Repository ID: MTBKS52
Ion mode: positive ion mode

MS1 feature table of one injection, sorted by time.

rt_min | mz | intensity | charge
12.76 | 128.952 | 1.8e1 | -
12.77 | 622.369 | 6.6e1 | -
12.77 | 423.311 | 2.8e1 | -
12.77 | 140.998 | 2.7e1 | -
12.77 | 243.885 | 2.2e1 | -
12.79 | 184.987 | 4.6e1 | -
12.79 | 303.688 | 3.1e1 | -
12.79 | 512.411 | 2.8e1 | -
12.79 | 813.451 | 1.4e1 | -
12.79 | 100.013 | 1.4e1 | -
12.81 | 438.375 | 2.4e1 | -
12.82 | 111.521 | 4.2e1 | -
12.82 | 812.446 | 2.0e1 | -
12.82 | 394.355 | 1.9e1 | -
12.85 | 408.363 | 3.1e1 | -
12.86 | 335.258 | 5.6e1 | 1
12.86 | 100.010 | 1.6e1 | -
12.87 | 158.963 | 2.6e1 | -
12.87 | 424.370 | 2.2e1 | -
12.88 | 489.259 | 5.5e1 | -
12.89 | 489.265 | 6.3e1 | -
12.89 | 385.293 | 4.8e1 | -
12.89 | 113.964 | 2.6e1 | -
12.89 | 472.239 | 1.3e1 | -
12.90 | 112.517 | 2.8e1 | -
12.90 | 473.345 | 2.0e1 | -
12.90 | 363.307 | 3.8e1 | -
12.91 | 113.018 | 1.8e1 | -
12.92 | 562.199 | 2.9e1 | -
12.93 | 812.458 | 2.9e1 | -
12.93 | 562.188 | 2.8e1 | -
12.93 | 339.158 | 2.2e1 | -
12.93 | 1073.495 | 1.5e1 | -
12.93 | 380.343 | 1.4e1 | -
12.94 | 565.203 | 6.2e1 | -
12.94 | 1017.556 | 4.3e1 | 1
12.94 | 563.204 | 4.1e1 | -
12.94 | 451.360 | 1.5e1 | -
12.95 | 408.362 | 3.8e1 | -
12.95 | 302.977 | 2.5e1 | -
12.95 | 537.238 | 2.3e1 | -
12.95 | 469.121 | 2.3e1 | -
12.95 | 665.130 | 1.6e1 | -
12.96 | 510.287 | 6.1e1 | -
12.96 | 483.124 | 1.9e1 | -
12.96 | 263.234 | 1.8e1 | -
12.96 | 143.961 | 3.4e1 | -
12.96 | 566.209 | 1.8e1 | -
12.97 | 564.201 | 1.6e1 | -
12.98 | 115.965 | 3.2e1 | -
12.98 | 339.281 | 2.7e1 | -
12.99 | 766.524 | 1.9e1 | -
13.01 | 110.017 | 2.5e1 | -
13.01 | 223.982 | 1.6e1 | -
13.01 | 748.435 | 3.0e1 | -
13.01 | 713.486 | 1.9e1 | -
13.02 | 812.447 | 3.7e1 | -
13.02 | 896.491 | 3.0e1 | -
13.02 | 101.071 | 1.9e1 | -
13.02 | 619.431 | 1.5e1 | -
13.03 | 465.216 | 6.8e1 | -
13.03 | 895.508 | 6.2e1 | -
13.03 | 466.225 | 4.8e1 | -
13.04 | 659.355 | 6.5e1 | -
13.04 | 588.353 | 5.6e1 | -
13.04 | 622.367 | 5.0e1 | -
13.04 | 550.418 | 2.6e1 | -
13.05 | 622.377 | 4.4e1 | -
13.05 | 303.685 | 3.5e1 | -
13.05 | 693.460 | 2.3e1 | -
13.06 | 429.324 | 2.9e1 | -
13.07 | 364.341 | 2.7e1 | -
13.07 | 223.991 | 1.6e1 | -
13.08 | 141.989 | 2.6e1 | -
13.09 | 678.474 | 2.0e1 | -
13.10 | 154.970 | 2.0e1 | -
13.10 | 145.958 | 1.6e1 | -
13.12 | 243.889 | 2.5e1 | -
13.12 | 635.438 | 1.8e1 | -
13.12 | 617.418 | 1.5e1 | -
13.12 | 465.217 | 6.2e1 | 2
13.12 | 634.447 | 2.0e1 | -
13.13 | 549.410 | 7.4e1 | -
13.13 | 742.473 | 6.0e1 | 1
13.13 | 747.430 | 4.3e1 | -
13.13 | 595.297 | 3.6e1 | -
13.13 | 813.470 | 2.2e1 | -
13.14 | 549.403 | 6.3e1 | -
13.14 | 711.459 | 6.0e1 | 1
13.14 | 895.493 | 5.4e1 | -
13.14 | 570.457 | 2.2e1 | -
13.14 | 466.717 | 1.5e1 | -
13.15 | 158.964 | 3.0e1 | -
13.15 | 112.520 | 2.8e1 | -
13.15 | 874.506 | 2.5e1 | -
13.15 | 335.147 | 2.4e1 | -
13.16 | 245.882 | 1.4e1 | -
13.17 | 354.278 | 3.6e1 | -
13.17 | 335.258 | 3.6e1 | -
13.17 | 261.221 | 3.6e1 | -
